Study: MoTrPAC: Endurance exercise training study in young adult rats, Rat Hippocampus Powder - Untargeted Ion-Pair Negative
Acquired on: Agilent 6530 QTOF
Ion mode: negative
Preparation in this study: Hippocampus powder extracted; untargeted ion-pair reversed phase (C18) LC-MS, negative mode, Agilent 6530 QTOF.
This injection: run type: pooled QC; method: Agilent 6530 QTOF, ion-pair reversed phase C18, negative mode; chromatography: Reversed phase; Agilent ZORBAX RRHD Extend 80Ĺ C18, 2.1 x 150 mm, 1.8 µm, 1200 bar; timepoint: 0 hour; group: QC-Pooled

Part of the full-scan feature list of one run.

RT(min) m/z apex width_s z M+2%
15.61 609.348 1.2e3 10 - -
15.61 736.406 1.1e3 10 - -
15.61 486.146 1.1e3 6 - -
15.63 873.503 2.0e3 6 1 -
15.63 707.390 1.6e3 12 - -
15.63 698.390 1.4e3 10 - -
15.63 542.326 1.2e3 7 - -
15.63 870.529 1.1e3 7 - -
15.63 914.502 1.1e3 30 - -
15.63 650.360 1.1e3 16 - -
15.63 972.867 1.0e3 8 - -
15.63 983.643 1.0e3 8 - -
15.64 601.418 3.9e3 5 1 -
15.64 788.522 3.7e3 6 1 -
15.64 921.512 9.7e2 33 1 -
15.66 925.604 2.9e3 5 1 -
15.66 545.304 2.6e3 6 - -
15.66 1032.562 2.6e3 7 1 -
15.66 629.281 2.3e3 7 1 -
15.66 443.240 2.3e3 8 - -
15.66 1117.543 2.2e3 5 1 -
15.66 130.944 2.2e3 6 - -
15.66 947.584 2.0e3 6 - -
15.66 449.188 1.4e3 7 - -
15.66 526.303 1.3e3 8 - -
15.66 687.459 1.3e3 4 - -
15.66 723.376 1.2e3 16 - -
15.66 660.356 1.2e3 6 - -
15.66 583.471 1.1e3 5 - -
15.66 595.328 1.0e3 11 - -
15.68 1142.119 3.8e3 10 1 -
15.68 571.337 3.7e3 9 1 21
15.68 581.454 3.3e3 5 - -
15.68 568.356 2.7e3 11 - -
15.68 446.213 2.5e3 6 - -
15.68 690.429 1.6e3 5 - -
15.68 826.274 1.2e3 8 - -
15.68 682.391 1.1e3 7 - -
15.68 390.311 1.1e3 10 - -
15.68 241.217 1.1e3 14 - -
15.68 550.329 9.8e2 8 - -
15.69 559.473 1.5e3 5 - -
15.69 537.321 1.3e3 8 - -
15.71 634.338 3.5e3 9 1 -
15.71 409.270 1.5e3 8 - -
15.71 842.486 1.1e3 30 - -
15.71 930.513 1.0e3 30 - -
15.73 567.342 3.4e3 9 - -
15.73 923.526 1.6e3 18 - -
15.73 714.261 1.4e3 8 - -
15.73 711.286 1.3e3 13 - -
15.74 389.308 3.8e3 40 - -
15.74 564.367 2.0e3 10 1 -
15.74 769.425 1.2e3 6 - -
15.74 932.524 1.1e3 37 - -
15.74 621.336 9.9e2 6 - -
15.76 540.367 2.3e3 9 - -
15.76 627.431 1.4e3 7 - -
15.76 949.534 1.3e3 15 - -
15.76 652.381 1.1e3 12 - -
15.78 952.402 2.1e3 5 1 -
15.78 805.440 1.9e3 5 1 51
15.78 664.382 1.2e3 9 - -
15.78 572.330 1.0e3 6 - -
15.78 920.546 9.9e2 19 - -
15.79 1095.216 2.0e3 7 - -
15.79 565.288 1.3e3 8 - -
15.79 667.354 1.3e3 7 - -
15.79 924.527 1.3e3 13 - -
15.81 755.308 3.0e3 9 - -
15.81 1180.193 1.5e3 7 - -
15.81 545.286 1.2e3 26 - -
15.83 495.299 1.3e3 32 - -
15.83 905.516 1.3e3 25 - -
15.83 771.442 1.2e3 10 1 -
15.83 947.523 1.1e3 28 - -
15.84 681.335 1.3e3 7 - -
15.86 739.312 9.9e2 7 - -
15.86 929.510 9.8e2 28 - -
15.88 329.249 3.6e3 14 1 -
15.88 569.358 3.3e3 9 1 -
15.88 596.358 2.4e3 11 1 -
15.88 701.399 2.1e3 9 - -
15.88 566.382 1.8e3 9 1 -
15.88 806.620 1.2e3 59 - -
15.89 610.372 2.2e3 11 - -
15.89 907.530 1.8e3 22 - -
15.89 611.373 1.8e3 7 1 -
15.89 908.532 1.7e3 16 - -
15.89 1032.369 1.5e3 10 1 -
15.89 800.394 1.3e3 10 - -
15.91 390.227 1.5e3 4 - -
15.91 902.533 1.2e3 22 - -
15.91 387.253 1.1e3 7 - -
15.93 715.416 3.3e3 9 1 -
15.93 305.249 2.7e3 6 - -
15.93 904.550 1.3e3 19 - -
15.94 552.352 3.2e3 8 1 -
15.94 1160.129 2.4e3 6 1 -
15.94 712.440 1.7e3 11 1 -
15.94 868.561 1.2e3 38 1 -
15.94 683.391 1.0e3 7 - -
15.94 496.307 9.9e2 32 - -
15.96 820.219 3.9e3 7 - -
15.96 905.197 3.4e3 6 - -
15.96 990.175 2.8e3 8 1 -
15.96 1075.150 2.6e3 5 1 -
15.96 562.357 2.0e3 9 - -
15.96 744.287 1.6e3 4 - -
15.96 283.265 1.5e3 12 - -
15.96 574.335 1.5e3 5 - -
15.96 849.483 1.0e3 10 - -
15.96 571.350 9.8e2 11 - -
15.98 562.314 3.3e3 6 1 -
15.98 465.322 2.9e3 10 1 -
15.98 647.291 1.2e3 8 - -
15.98 499.362 1.0e3 7 - -
15.99 1003.673 2.9e3 6 1 -
15.99 1088.651 2.0e3 5 1 -
15.99 749.358 1.7e3 11 1 -
16.01 508.341 1.7e3 9 - -
16.01 1173.628 1.6e3 6 1 -
16.01 834.333 1.2e3 9 - -
16.01 834.531 1.0e3 8 - -
16.03 1193.692 3.8e3 8 1 32
16.03 611.526 3.3e3 5 1 -
16.03 752.333 2.7e3 8 1 -
16.03 1105.739 1.2e3 6 1 -
16.03 789.445 1.0e3 5 - -
16.04 860.600 3.5e3 6 1 -
16.04 504.218 2.9e3 8 - -
16.04 837.310 1.5e3 10 1 -
16.04 700.435 1.4e3 5 - -
16.04 948.551 1.4e3 7 - -
16.06 863.574 3.1e3 6 1 -
16.06 618.433 2.9e3 6 1 -
16.06 501.243 2.9e3 7 - -
16.06 811.678 2.8e3 5 1 -
16.06 506.326 2.2e3 7 - -
16.06 945.575 1.4e3 8 1 -
16.06 697.461 1.3e3 7 - -
16.06 923.865 1.2e3 8 1 -
16.08 585.526 3.8e3 5 1 -
16.08 1096.220 3.4e3 9 1 -
16.08 586.218 1.8e3 6 - -
16.08 437.145 1.6e3 7 - -
16.08 589.195 1.2e3 7 - -
16.08 583.249 1.2e3 6 - -
16.08 590.348 1.1e3 5 - -
16.08 849.530 1.0e3 18 - -
16.09 425.189 2.6e3 9 1 -
16.09 507.191 1.9e3 9 - -
16.09 505.218 1.5e3 7 - -
16.09 893.679 1.3e3 4 - -
16.09 578.367 1.1e3 9 - -
16.13 866.301 1.9e3 6 1 -
16.13 528.474 1.4e3 6 - -
16.13 604.362 1.2e3 14 - -
16.13 951.279 1.2e3 9 - -
16.13 1121.227 1.1e3 7 - -
16.13 905.510 1.0e3 7 - -
16.13 1036.255 9.9e2 12 - -
16.14 696.346 2.5e3 9 1 -
16.14 869.566 9.9e2 12 - -
16.16 413.268 3.5e3 9 1 -
16.16 641.471 1.9e3 8 - -
16.16 609.486 1.2e3 6 - -
16.16 886.609 1.1e3 6 1 -
16.16 736.055 1.1e3 12 - -
16.18 732.452 1.6e3 9 1 -
16.18 709.404 1.1e3 18 - -
16.18 939.738 9.7e2 5 - -
16.19 530.233 2.9e3 9 - -
16.19 611.543 2.4e3 8 1 -
16.19 527.258 2.2e3 8 - -
16.19 612.234 2.1e3 6 - -
16.19 463.160 1.9e3 7 - -
16.19 752.464 1.6e3 9 1 -
16.19 615.211 1.3e3 6 - -
16.19 950.880 1.2e3 10 - -
16.19 717.506 1.1e3 5 - -
16.19 618.184 1.0e3 9 - -
16.19 609.261 1.0e3 11 - -
16.21 533.207 2.4e3 9 1 -
16.21 889.725 1.7e3 6 1 -
16.21 889.581 1.3e3 8 - -
16.21 536.180 1.0e3 7 - -
16.23 451.204 3.7e3 9 1 -
16.23 868.496 1.0e3 12 - -
16.24 949.881 1.6e3 11 - -
16.26 902.545 1.0e3 10 - -
16.28 889.204 2.0e3 11 1 -
16.28 1144.135 1.4e3 8 - -
16.29 549.292 3.7e3 8 1 -
16.29 719.247 2.6e3 10 1 -
16.29 804.224 2.2e3 7 1 -
16.29 974.179 2.0e3 8 1 -
16.29 546.317 1.3e3 10 - -
16.29 904.552 1.2e3 15 - -
16.29 824.604 1.1e3 30 - -
